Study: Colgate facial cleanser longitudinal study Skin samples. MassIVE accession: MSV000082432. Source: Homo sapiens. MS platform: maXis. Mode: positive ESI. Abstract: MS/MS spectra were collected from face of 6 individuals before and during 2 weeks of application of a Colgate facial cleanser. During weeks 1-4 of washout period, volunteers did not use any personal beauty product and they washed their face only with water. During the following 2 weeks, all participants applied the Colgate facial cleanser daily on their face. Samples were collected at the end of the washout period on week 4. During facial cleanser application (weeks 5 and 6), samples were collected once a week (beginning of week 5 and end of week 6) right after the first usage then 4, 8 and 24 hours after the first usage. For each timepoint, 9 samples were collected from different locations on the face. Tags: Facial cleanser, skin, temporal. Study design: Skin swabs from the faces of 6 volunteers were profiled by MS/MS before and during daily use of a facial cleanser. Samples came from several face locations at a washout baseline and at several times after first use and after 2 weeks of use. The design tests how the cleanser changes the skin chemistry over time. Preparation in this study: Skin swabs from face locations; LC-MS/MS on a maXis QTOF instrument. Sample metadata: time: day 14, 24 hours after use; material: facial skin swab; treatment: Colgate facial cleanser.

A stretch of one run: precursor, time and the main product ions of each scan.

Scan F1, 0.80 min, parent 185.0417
(82.0743, 7)
(109.0652, 19)
(111.0754, 12)
(142.9642, 10)
(145.9281, 10)
(154.0537, 5)
(162.0097, 10)
(167.9773, 9)
(181.9583, 8)
(185.0438, 100)

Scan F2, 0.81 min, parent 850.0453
(236.9570, 4)
(348.9702, 5)
(543.9512, 9)
(635.9619, 4)
(655.9680, 4)
(675.9886, 11)
(807.9947, 100)
(809.0028, 16)
(809.9828, 4)
(850.0457, 34)

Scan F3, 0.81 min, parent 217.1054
(115.9972, 8)
(151.9391, 16)
(171.0784, 15)
(173.1149, 14)
(174.9499, 10)
(183.1072, 40)
(199.9835, 12)
(207.0607, 14)
(209.0763, 15)
(217.1072, 100)

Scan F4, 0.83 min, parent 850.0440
(247.9326, 6)
(297.9374, 5)
(299.9310, 14)
(471.9886, 6)
(543.9687, 10)
(583.9769, 6)
(655.9886, 6)
(675.9804, 14)
(807.9978, 100)
(809.0049, 17)

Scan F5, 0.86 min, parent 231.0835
(166.0794, 4)
(167.0726, 14)
(213.0935, 13)
(229.2124, 28)
(231.0835, 100)

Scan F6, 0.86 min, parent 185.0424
(111.9660, 6)
(121.1054, 4)
(139.1068, 5)
(143.9574, 5)
(156.0695, 4)
(161.9756, 4)
(162.0088, 4)
(168.1165, 5)
(180.0207, 4)
(185.0434, 100)

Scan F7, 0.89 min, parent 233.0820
(187.0018, 16)
(191.0645, 20)
(205.0244, 21)
(207.9810, 13)
(209.0298, 20)
(231.0833, 16)
(233.0823, 100)

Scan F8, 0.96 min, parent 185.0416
(114.9619, 20)
(163.1141, 19)
(169.0767, 32)
(170.0554, 27)
(183.1771, 8)
(185.0423, 100)

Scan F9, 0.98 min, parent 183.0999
(95.0527, 24)
(115.9834, 18)
(140.1499, 8)
(141.9437, 19)
(158.9069, 18)
(159.9698, 69)
(165.0900, 38)
(165.1170, 28)
(167.1099, 31)
(183.0986, 100)

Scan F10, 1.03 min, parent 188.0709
(146.0584, 4)
(163.9418, 14)
(169.0798, 4)
(181.9597, 31)
(188.0729, 100)

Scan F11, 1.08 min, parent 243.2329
(109.1020, 30)
(157.0828, 25)
(159.0147, 30)
(183.1092, 39)
(201.1895, 30)
(225.1084, 22)
(225.1552, 40)
(243.2289, 100)

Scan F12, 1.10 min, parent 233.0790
(143.9903, 17)
(161.0571, 12)
(181.0171, 18)
(184.1145, 13)
(189.0953, 12)
(216.2717, 5)
(217.1388, 14)
(228.9733, 21)
(233.0815, 100)

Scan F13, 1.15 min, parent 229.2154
(118.0858, 19)
(169.0840, 13)
(173.0914, 12)
(175.1321, 12)
(183.1115, 47)
(193.1488, 18)
(210.1606, 18)
(211.1062, 24)
(212.1363, 16)
(229.2189, 100)

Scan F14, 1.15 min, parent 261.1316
(135.9869, 14)
(221.1157, 91)
(225.1572, 63)
(227.1811, 83)
(228.1684, 59)
(239.2362, 71)
(243.2286, 100)
(244.1248, 39)

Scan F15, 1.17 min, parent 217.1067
(133.1011, 13)
(157.0838, 24)
(176.9841, 14)
(183.1014, 17)
(217.1079, 100)

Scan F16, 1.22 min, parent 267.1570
(95.0848, 18)
(97.1022, 14)
(164.1493, 8)
(205.0838, 9)
(205.1271, 15)
(209.1369, 20)
(219.2063, 13)
(221.0868, 25)
(250.1490, 12)
(267.1557, 100)

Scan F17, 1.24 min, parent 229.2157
(109.0651, 25)
(149.0628, 15)
(164.9429, 24)
(168.0717, 22)
(169.1962, 21)
(184.1116, 8)
(187.1690, 17)
(193.0420, 19)
(215.0474, 18)
(229.2190, 100)

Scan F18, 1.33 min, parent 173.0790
(114.0890, 14)
(128.1107, 23)
(149.9419, 23)
(173.0804, 100)

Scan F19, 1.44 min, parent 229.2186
(89.0610, 17)
(97.1002, 30)
(116.0741, 31)
(118.0838, 25)
(140.1153, 11)
(155.1150, 16)
(159.9683, 18)
(183.1106, 19)
(226.0734, 13)
(229.2169, 100)

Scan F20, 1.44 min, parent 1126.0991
(91.0513, 4)
(160.0954, 4)
(188.0709, 65)
(189.0719, 10)
(205.0967, 100)
(206.0989, 8)
(207.0985, 5)
(922.0173, 34)
(923.0137, 12)
(925.0293, 3)

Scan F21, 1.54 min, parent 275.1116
(227.0012, 29)
(228.9819, 100)
(239.2417, 63)
(257.2507, 52)
(273.2552, 52)

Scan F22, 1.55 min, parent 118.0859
(100.9924, 22)
(118.0862, 100)

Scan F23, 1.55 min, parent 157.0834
(123.9658, 7)
(139.1162, 24)
(157.0838, 100)

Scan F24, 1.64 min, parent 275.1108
(185.1601, 5)
(228.9563, 5)
(230.0045, 8)
(249.0838, 8)
(253.0589, 5)
(257.1750, 10)
(257.2149, 7)
(257.2492, 9)
(258.7638, 3)
(275.1113, 100)

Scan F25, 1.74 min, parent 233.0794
(95.0612, 100)
(158.9253, 86)
(217.1108, 94)
(231.1694, 74)

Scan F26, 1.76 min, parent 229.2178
(85.0999, 66)
(89.0621, 86)
(103.0741, 51)
(116.0732, 100)
(127.0769, 26)
(138.1396, 55)
(140.1119, 69)
(153.0911, 47)
(167.0674, 46)
(211.1404, 100)

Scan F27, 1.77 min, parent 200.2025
(99.0402, 65)
(132.9792, 90)
(153.9538, 56)
(163.1428, 27)
(171.1357, 59)
(176.9720, 48)
(181.0764, 24)
(186.0515, 100)
(198.1726, 39)

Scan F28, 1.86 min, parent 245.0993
(132.0322, 36)
(164.0731, 15)
(167.1444, 17)
(185.0849, 11)
(209.1518, 12)
(221.0704, 9)
(245.0979, 100)

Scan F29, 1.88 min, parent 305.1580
(95.0873, 10)
(107.0710, 13)
(113.0948, 8)
(200.1764, 9)
(223.1104, 6)
(265.1277, 7)
(268.1538, 6)
(289.1551, 7)
(303.1312, 9)
(305.1534, 100)

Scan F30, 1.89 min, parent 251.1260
(250.1164, 25)
(250.1370, 16)
(251.0697, 19)
(251.1197, 100)
(251.1589, 34)

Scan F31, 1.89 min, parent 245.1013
(95.0508, 16)
(149.0955, 16)
(165.0969, 5)
(181.1193, 8)
(245.1001, 100)

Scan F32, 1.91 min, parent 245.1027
(139.1059, 10)
(164.1060, 11)
(188.0661, 10)
(227.1993, 13)
(245.0993, 100)

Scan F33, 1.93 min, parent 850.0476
(245.9395, 6)
(299.9240, 8)
(319.9345, 7)
(451.9518, 5)
(543.9642, 7)
(675.9706, 14)
(676.9730, 6)
(807.9964, 100)
(809.0049, 12)
(850.0363, 25)

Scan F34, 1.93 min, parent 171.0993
(125.9850, 18)
(171.0974, 100)

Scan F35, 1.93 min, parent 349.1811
(171.0996, 10)
(185.0687, 7)
(245.1783, 6)
(249.1120, 8)
(303.0807, 10)
(321.1254, 7)
(333.0854, 8)
(347.1362, 8)
(347.1779, 6)
(349.1805, 100)

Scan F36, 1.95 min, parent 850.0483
(248.9144, 6)
(319.9395, 6)
(359.9430, 5)
(563.9551, 10)
(583.9733, 5)
(675.9808, 18)
(695.9670, 5)
(807.9950, 100)
(809.0055, 25)
(850.0424, 47)

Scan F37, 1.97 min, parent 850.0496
(236.9536, 6)
(299.9304, 5)
(391.9400, 8)
(451.9611, 5)
(471.9654, 7)
(675.9755, 10)
(807.9993, 100)
(809.0053, 16)
(810.0112, 9)
(850.0422, 39)

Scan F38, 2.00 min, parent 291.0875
(123.0457, 100)
(139.0376, 64)
(165.0580, 47)
(166.0545, 25)
(175.1138, 13)
(205.0618, 25)
(230.0537, 16)
(249.1239, 14)
(273.0463, 17)
(291.0901, 68)

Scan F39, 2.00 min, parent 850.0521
(226.9964, 4)
(411.9566, 5)
(451.9595, 9)
(543.9671, 7)
(563.9632, 8)
(675.9632, 11)
(808.0010, 100)
(809.0024, 13)
(810.0312, 5)
(850.0529, 43)

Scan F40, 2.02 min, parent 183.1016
(97.9704, 13)
(118.9397, 11)
(122.0178, 17)
(131.9716, 18)
(147.0503, 7)
(159.9688, 19)
(165.1688, 14)
(178.9842, 9)
(183.1041, 100)

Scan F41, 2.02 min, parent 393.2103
(149.0243, 18)
(167.0268, 10)
(245.1842, 16)
(248.0650, 8)
(252.1367, 16)
(279.1649, 8)
(280.1673, 10)
(348.1917, 8)
(367.1481, 9)
(393.2064, 100)

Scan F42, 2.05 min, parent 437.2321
(195.1718, 7)
(249.1068, 6)
(297.1792, 5)
(337.0875, 7)
(366.1806, 7)
(397.2260, 5)
(403.2197, 5)
(434.0414, 6)
(435.2838, 5)
(437.2341, 100)

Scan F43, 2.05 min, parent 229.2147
(99.0392, 22)
(103.0788, 16)
(105.0366, 22)
(139.1127, 17)
(175.0794, 15)
(192.1802, 16)
(198.1317, 18)
(201.1819, 14)
(211.0939, 14)
(229.2180, 100)

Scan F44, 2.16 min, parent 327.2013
(89.0632, 57)
(133.0822, 100)
(177.1159, 54)
(207.0894, 54)
(265.1315, 66)
(281.1366, 58)
(283.1736, 65)
(287.0539, 64)
(291.1973, 57)
(311.1338, 54)

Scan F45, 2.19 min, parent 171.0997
(148.0725, 6)
(171.0974, 100)

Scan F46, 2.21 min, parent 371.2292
(102.0537, 86)
(133.0874, 95)
(177.1136, 62)
(237.1924, 86)
(300.1322, 71)
(327.2047, 100)
(337.1138, 53)
(355.2001, 87)
(355.2557, 73)
(369.1201, 91)

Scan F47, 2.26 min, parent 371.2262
(121.0837, 14)
(133.0872, 14)
(163.0349, 12)
(177.1095, 27)
(221.1582, 12)
(239.1451, 22)
(283.1717, 14)
(315.1628, 11)
(317.1082, 15)
(371.2310, 100)

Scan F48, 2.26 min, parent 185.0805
(145.0998, 12)
(149.0914, 13)
(153.0609, 17)
(154.0630, 35)
(167.1055, 7)
(178.9839, 6)
(185.0831, 100)

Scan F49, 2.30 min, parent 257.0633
(101.0563, 6)
(143.1056, 6)
(149.1325, 6)
(153.1271, 10)
(183.1857, 7)
(185.0390, 7)
(185.9986, 7)
(201.1807, 6)
(210.9907, 10)
(257.0614, 100)

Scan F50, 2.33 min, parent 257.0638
(139.1099, 6)
(163.1501, 6)
(177.1623, 7)
(199.1296, 6)
(199.1687, 6)
(201.0727, 7)
(235.0836, 7)
(239.2496, 8)
(255.2366, 8)
(257.0623, 100)

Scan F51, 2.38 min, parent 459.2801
(89.0581, 24)
(115.0423, 29)
(139.0411, 21)
(175.0972, 21)
(177.1166, 75)
(215.1413, 32)
(221.1450, 51)
(231.1707, 24)
(283.1878, 37)
(459.2856, 100)

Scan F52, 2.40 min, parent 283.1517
(147.1181, 24)
(167.1517, 36)
(191.1821, 29)
(197.0472, 24)
(225.1107, 47)
(243.2421, 41)
(265.1381, 28)
(265.2520, 39)
(281.1777, 34)
(283.1493, 100)

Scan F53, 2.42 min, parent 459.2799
(89.0593, 23)
(133.0459, 14)
(133.0867, 13)
(149.0567, 9)
(177.1106, 30)
(177.1665, 10)
(179.1289, 9)
(257.1220, 13)
(279.1372, 9)
(459.2747, 100)

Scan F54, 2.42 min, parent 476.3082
(133.0877, 25)
(150.0768, 23)
(177.1145, 49)
(223.0618, 23)
(233.0829, 34)
(278.1056, 27)
(415.2498, 31)
(420.1405, 26)
(459.2708, 100)
(460.2802, 35)

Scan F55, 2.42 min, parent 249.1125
(91.0505, 22)
(124.0837, 4)
(159.0797, 14)
(189.0919, 19)
(213.2083, 7)
(233.0720, 26)
(244.1229, 18)
(245.1035, 34)
(249.1152, 100)

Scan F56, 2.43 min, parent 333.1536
(130.9816, 7)
(149.0592, 10)
(159.1167, 6)
(171.1457, 5)
(192.0382, 5)
(245.1218, 4)
(273.1781, 5)
(303.1730, 4)
(331.0626, 4)
(333.1525, 100)

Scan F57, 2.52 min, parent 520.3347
(100.0671, 15)
(133.0861, 12)
(193.0843, 18)
(283.1504, 21)
(287.8506, 15)
(307.1843, 15)
(337.1077, 13)
(403.2015, 16)
(423.4609, 13)
(503.3029, 100)

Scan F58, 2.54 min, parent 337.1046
(169.0227, 10)
(197.1105, 13)
(229.0194, 11)
(275.1613, 9)
(289.1611, 8)
(320.2060, 9)
(320.2979, 8)
(335.1701, 14)
(335.2283, 11)
(337.1044, 100)

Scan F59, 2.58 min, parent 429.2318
(103.0408, 100)
(133.0865, 62)
(177.1109, 78)
(272.9582, 15)
(339.0729, 15)
(383.2202, 19)
(385.2044, 14)
(411.2129, 28)
(415.2543, 70)
(429.2263, 99)

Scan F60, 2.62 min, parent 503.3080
(89.0605, 37)
(133.0865, 32)
(135.0881, 22)
(177.1135, 60)
(265.1578, 24)
(267.1571, 23)
(283.1701, 27)
(284.1849, 21)
(327.2085, 23)
(503.3154, 100)

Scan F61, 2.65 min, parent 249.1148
(129.0725, 8)
(145.0666, 7)
(161.1217, 6)
(170.0712, 11)
(189.0461, 20)
(221.1212, 6)
(227.1039, 8)
(231.0753, 7)
(233.0698, 8)
(249.1120, 100)

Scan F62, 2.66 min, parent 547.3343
(87.0444, 19)
(89.0577, 47)
(133.0862, 31)
(177.1123, 28)
(221.1377, 32)
(249.1190, 21)
(310.1996, 18)
(481.2525, 18)
(545.2023, 22)
(547.3372, 100)

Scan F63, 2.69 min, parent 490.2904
(103.0402, 20)
(133.0852, 8)
(177.1166, 13)
(221.1420, 7)
(239.1525, 8)
(277.1227, 6)
(311.1298, 6)
(473.2579, 100)
(474.2571, 9)
(474.2779, 11)

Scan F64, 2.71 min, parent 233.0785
(99.9877, 18)
(127.1093, 12)
(155.0599, 11)
(173.0772, 10)
(217.1089, 100)
(218.1148, 3)
(221.9277, 4)
(229.9990, 8)
(233.0817, 62)

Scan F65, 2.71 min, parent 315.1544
(105.0323, 25)
(149.0611, 67)
(167.0705, 29)
(211.0770, 100)
(238.1001, 25)
(254.0419, 30)
(277.1211, 25)
(279.1496, 98)
(280.1472, 34)
(315.1543, 52)

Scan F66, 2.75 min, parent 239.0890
(120.0825, 5)
(175.0747, 3)
(192.1020, 17)
(193.1074, 2)
(196.1698, 5)
(204.9862, 3)
(205.1197, 4)
(236.7964, 1)
(239.0892, 100)

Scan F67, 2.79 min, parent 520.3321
(89.0639, 18)
(133.0854, 41)
(177.1120, 20)
(238.1088, 17)
(284.1773, 25)
(503.3008, 78)
(504.3216, 21)
(517.2851, 34)
(518.2968, 51)
(520.3263, 100)

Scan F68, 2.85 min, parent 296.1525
(88.0405, 39)
(107.0823, 38)
(123.0383, 42)
(133.0871, 100)
(143.0998, 43)
(257.2506, 57)
(275.2621, 51)
(279.1410, 48)
(279.2302, 41)
(296.1520, 43)

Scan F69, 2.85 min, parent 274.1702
(85.0384, 21)
(89.0578, 21)
(133.0891, 20)
(135.0979, 23)
(164.1054, 43)
(177.1125, 100)
(193.1303, 19)
(194.1992, 21)
(227.0473, 25)
(239.1460, 22)

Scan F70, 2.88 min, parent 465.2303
(137.0611, 10)
(169.0996, 10)
(176.0733, 10)
(181.0537, 10)
(267.1576, 11)
(292.1198, 10)
(293.1209, 10)
(319.1927, 13)
(371.1223, 11)
(465.2278, 100)

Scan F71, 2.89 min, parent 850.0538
(245.9383, 6)
(319.9218, 4)
(523.9540, 4)
(563.9697, 8)
(655.9771, 6)
(675.9814, 17)
(807.9987, 100)
(809.0024, 15)
(810.0027, 5)
(850.0444, 32)

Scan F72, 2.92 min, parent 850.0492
(227.9196, 4)
(359.9450, 5)
(411.9405, 5)
(451.9493, 6)
(543.9606, 5)
(675.9813, 6)
(807.9999, 100)
(809.0025, 13)
(810.0117, 5)
(850.0552, 22)

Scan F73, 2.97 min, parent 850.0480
(227.9250, 12)
(267.1595, 7)
(319.9281, 7)
(431.9579, 7)
(563.9626, 6)
(655.9858, 7)
(675.9841, 25)
(808.0056, 100)
(809.0110, 21)
(850.0565, 28)

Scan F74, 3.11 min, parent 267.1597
(93.0325, 12)
(169.0514, 12)
(185.1210, 11)
(209.1221, 21)
(231.1413, 10)
(232.1499, 9)
(249.1180, 21)
(249.1512, 16)
(251.1641, 13)
(267.1559, 100)

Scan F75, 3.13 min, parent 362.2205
(89.0593, 80)
(133.0849, 100)
(177.1106, 91)
(187.1109, 15)
(217.1386, 15)
(218.1071, 15)
(221.1462, 41)
(239.1428, 17)
(243.1517, 17)
(326.2345, 22)

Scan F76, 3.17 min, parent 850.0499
(248.9182, 6)
(429.9538, 7)
(451.9574, 5)
(471.9640, 7)
(543.9614, 11)
(675.9822, 11)
(676.9833, 6)
(808.0030, 100)
(809.0132, 27)
(850.0571, 41)

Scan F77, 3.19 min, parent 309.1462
(109.0973, 2)
(121.0385, 4)
(151.0403, 2)
(202.0758, 2)
(273.1259, 8)
(291.1340, 60)
(292.1365, 11)
(307.1453, 6)
(307.1841, 2)
(309.1452, 100)

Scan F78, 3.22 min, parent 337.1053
(171.0585, 8)
(183.1059, 9)
(263.1220, 8)
(274.1896, 7)
(301.1813, 7)
(302.1652, 8)
(335.1596, 11)
(335.1868, 39)
(335.2203, 7)
(337.1082, 100)

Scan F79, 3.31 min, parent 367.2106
(123.1188, 15)
(167.0671, 13)
(192.0577, 14)
(233.1281, 16)
(251.1224, 20)
(291.1593, 18)
(309.1946, 14)
(365.1334, 57)
(365.2005, 40)
(367.2144, 100)

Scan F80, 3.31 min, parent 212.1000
(105.0322, 20)
(149.0604, 100)
(149.1006, 15)
(167.0409, 11)
(180.0901, 11)
(185.1154, 4)
(193.1180, 10)
(195.1309, 17)
(212.0985, 9)

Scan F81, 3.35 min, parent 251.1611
(133.1031, 18)
(160.1247, 8)
(184.9899, 20)
(203.0691, 28)
(212.0918, 15)
(224.1008, 11)
(233.1523, 18)
(251.1628, 100)

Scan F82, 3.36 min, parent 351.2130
(179.1038, 7)
(203.1273, 5)
(235.1400, 5)
(271.1677, 5)
(277.1116, 8)
(283.1786, 6)
(327.1619, 7)
(349.1245, 6)
(349.1999, 7)
(351.2125, 100)

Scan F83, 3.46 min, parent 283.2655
(93.0699, 47)
(95.0779, 49)
(151.0383, 46)
(161.0996, 59)
(169.1492, 49)
(183.0992, 45)
(243.2377, 100)
(247.2504, 69)
(267.2035, 94)
(283.2625, 48)

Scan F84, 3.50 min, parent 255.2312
(108.0888, 22)
(123.1143, 27)
(129.0849, 31)
(139.0676, 28)
(149.0229, 28)
(158.1558, 30)
(197.0728, 28)
(219.2032, 92)
(236.8858, 23)
(237.2187, 100)

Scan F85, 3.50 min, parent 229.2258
(85.0991, 14)
(97.1012, 18)
(147.0801, 6)
(183.0923, 9)
(184.1737, 100)
(211.1663, 10)
(211.2572, 7)
(213.1117, 13)

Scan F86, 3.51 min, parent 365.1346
(167.0706, 80)
(197.1163, 100)
(262.1974, 87)
(278.1458, 75)
(317.1908, 86)
(318.2035, 73)
(319.1162, 78)
(327.1960, 81)
(353.2017, 80)
(363.2203, 97)

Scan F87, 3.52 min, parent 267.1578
(169.0831, 19)
(181.1215, 17)
(207.0919, 13)
(209.1143, 32)
(213.1254, 20)
(231.1028, 25)
(249.1189, 21)
(251.7343, 8)
(265.2181, 22)
(267.1541, 100)

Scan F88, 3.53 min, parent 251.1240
(164.0721, 10)
(173.1405, 13)
(192.1082, 16)
(233.1463, 10)
(251.1265, 100)

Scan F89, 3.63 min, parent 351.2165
(117.0909, 42)
(180.9935, 26)
(213.1180, 32)
(233.1083, 37)
(251.1442, 23)
(275.1629, 24)
(277.1039, 21)
(303.1652, 26)
(317.1851, 25)
(349.1972, 100)

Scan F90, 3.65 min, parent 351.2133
(109.0627, 60)
(121.0694, 83)
(144.0800, 71)
(146.1004, 56)
(167.0809, 54)
(259.1349, 54)
(294.1733, 43)
(299.1141, 53)
(307.1863, 45)
(349.1934, 100)

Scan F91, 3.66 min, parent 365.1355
(95.0511, 26)
(168.0787, 16)
(191.9475, 15)
(240.1937, 23)
(291.1505, 19)
(304.1512, 21)
(305.1111, 18)
(305.1352, 36)
(318.2070, 20)
(365.1401, 100)

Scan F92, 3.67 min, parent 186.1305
(145.1061, 18)
(146.9630, 26)
(158.1172, 23)
(161.9735, 15)
(162.0091, 19)
(163.1009, 15)
(163.9605, 31)
(167.1047, 24)
(181.1255, 27)
(186.1315, 100)

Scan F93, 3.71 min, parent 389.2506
(185.1400, 17)
(195.0683, 21)
(239.0682, 21)
(248.1311, 17)
(305.0768, 18)
(325.1161, 17)
(329.1959, 17)
(339.1131, 18)
(342.2063, 17)
(389.2545, 100)

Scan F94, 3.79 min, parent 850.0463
(228.9100, 6)
(247.9350, 5)
(248.9168, 5)
(299.9294, 6)
(543.9573, 6)
(675.9844, 22)
(807.9962, 100)
(809.0048, 16)
(810.0152, 8)
(850.0466, 36)

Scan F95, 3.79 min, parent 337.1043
(159.0835, 9)
(181.1902, 5)
(229.1432, 6)
(230.1386, 5)
(241.1143, 9)
(259.0957, 6)
(295.2158, 9)
(313.0663, 5)
(335.1872, 37)
(337.1077, 100)

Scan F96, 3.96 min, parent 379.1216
(127.1071, 23)
(180.9952, 26)
(203.1541, 25)
(217.1494, 20)
(224.1137, 29)
(268.1638, 21)
(279.2460, 39)
(286.1956, 28)
(365.1426, 20)
(379.1211, 100)

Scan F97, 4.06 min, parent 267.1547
(85.0688, 100)
(97.0970, 80)
(100.0759, 71)
(163.1446, 66)
(181.1552, 74)
(191.0381, 51)
(213.0948, 51)
(231.0922, 61)
(239.1630, 65)
(249.1476, 90)

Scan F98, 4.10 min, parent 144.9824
(122.0500, 15)
(131.9581, 33)
(144.9845, 100)

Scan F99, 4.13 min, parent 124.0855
(86.1138, 5)
(110.9004, 5)
(124.0853, 100)

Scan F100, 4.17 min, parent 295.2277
(99.0446, 23)
(113.0988, 21)
(149.1359, 16)
(157.1209, 18)
(163.1089, 37)
(190.1224, 24)
(203.1788, 17)
(233.1811, 19)
(259.1985, 26)
(277.2127, 100)

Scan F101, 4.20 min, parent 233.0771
(232.1288, 16)
(233.0763, 100)
(233.1564, 9)
(233.2016, 18)

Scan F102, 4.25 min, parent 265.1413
(113.0571, 100)
(201.1239, 58)
(204.1459, 65)
(231.1450, 73)
(235.1295, 94)

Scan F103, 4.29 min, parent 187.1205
(112.1155, 89)
(163.1138, 100)

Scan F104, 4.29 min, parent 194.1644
(104.0688, 100)
(116.0708, 84)
(117.0754, 82)
(152.9774, 67)

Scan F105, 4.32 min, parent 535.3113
(87.0466, 9)
(107.0721, 9)
(133.0865, 43)
(163.1122, 12)
(177.1129, 18)
(197.1583, 9)
(207.1413, 8)
(286.1794, 9)
(533.2725, 13)
(535.3158, 100)

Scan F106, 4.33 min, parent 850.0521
(91.0524, 4)
(245.9366, 6)
(299.9254, 6)
(319.9283, 6)
(359.9466, 4)
(563.9639, 9)
(675.9910, 5)
(808.0035, 100)
(809.0024, 18)
(850.0482, 34)

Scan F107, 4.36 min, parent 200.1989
(142.9502, 6)
(183.1022, 10)
(200.2025, 100)

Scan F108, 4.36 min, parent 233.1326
(91.0520, 17)
(151.0687, 9)
(155.0840, 12)
(197.1090, 6)
(217.1334, 9)
(218.1108, 13)
(233.1354, 100)

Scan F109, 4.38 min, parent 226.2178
(95.0815, 7)
(141.0550, 3)
(185.0489, 11)
(207.1372, 6)
(207.2146, 4)
(208.1448, 10)
(226.2196, 100)

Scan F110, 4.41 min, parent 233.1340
(154.0914, 12)
(173.0803, 26)
(215.1323, 17)
(215.1807, 18)
(217.1224, 31)
(218.1108, 18)
(233.1354, 100)

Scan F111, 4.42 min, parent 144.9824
(121.9656, 100)
(144.9806, 49)

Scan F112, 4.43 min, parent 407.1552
(139.0568, 11)
(195.1105, 11)
(204.1008, 10)
(227.0628, 10)
(249.1784, 11)
(261.1515, 11)
(261.2180, 10)
(293.1734, 13)
(361.2280, 10)
(407.1530, 100)

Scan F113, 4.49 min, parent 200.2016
(99.0824, 20)
(136.0802, 7)
(153.0164, 23)
(200.2036, 100)

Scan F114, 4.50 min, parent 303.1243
(103.0491, 14)
(125.0935, 10)
(137.1344, 17)
(148.9891, 100)
(151.0689, 9)
(166.9993, 7)
(169.0040, 3)
(173.1043, 16)
(220.9772, 3)
(303.1253, 67)

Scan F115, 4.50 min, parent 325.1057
(83.0865, 24)
(97.0276, 13)
(99.0427, 7)
(247.1209, 11)
(285.2846, 8)
(289.2109, 12)
(309.1713, 12)
(323.1603, 9)
(323.1850, 9)
(325.1029, 100)

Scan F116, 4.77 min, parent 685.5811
(141.0898, 12)
(183.1107, 13)
(240.2309, 100)
(241.2367, 39)
(276.0970, 13)
(299.3174, 17)
(343.2960, 17)
(353.9034, 13)
(365.2688, 43)
(579.0977, 16)

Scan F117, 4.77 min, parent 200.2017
(173.1120, 10)
(200.2007, 100)

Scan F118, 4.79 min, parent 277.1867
(97.1007, 17)
(99.0444, 17)
(120.9529, 14)
(171.1359, 100)
(172.1420, 13)
(177.0858, 18)
(179.1546, 6)
(195.2105, 11)
(222.0911, 18)
(259.1180, 10)
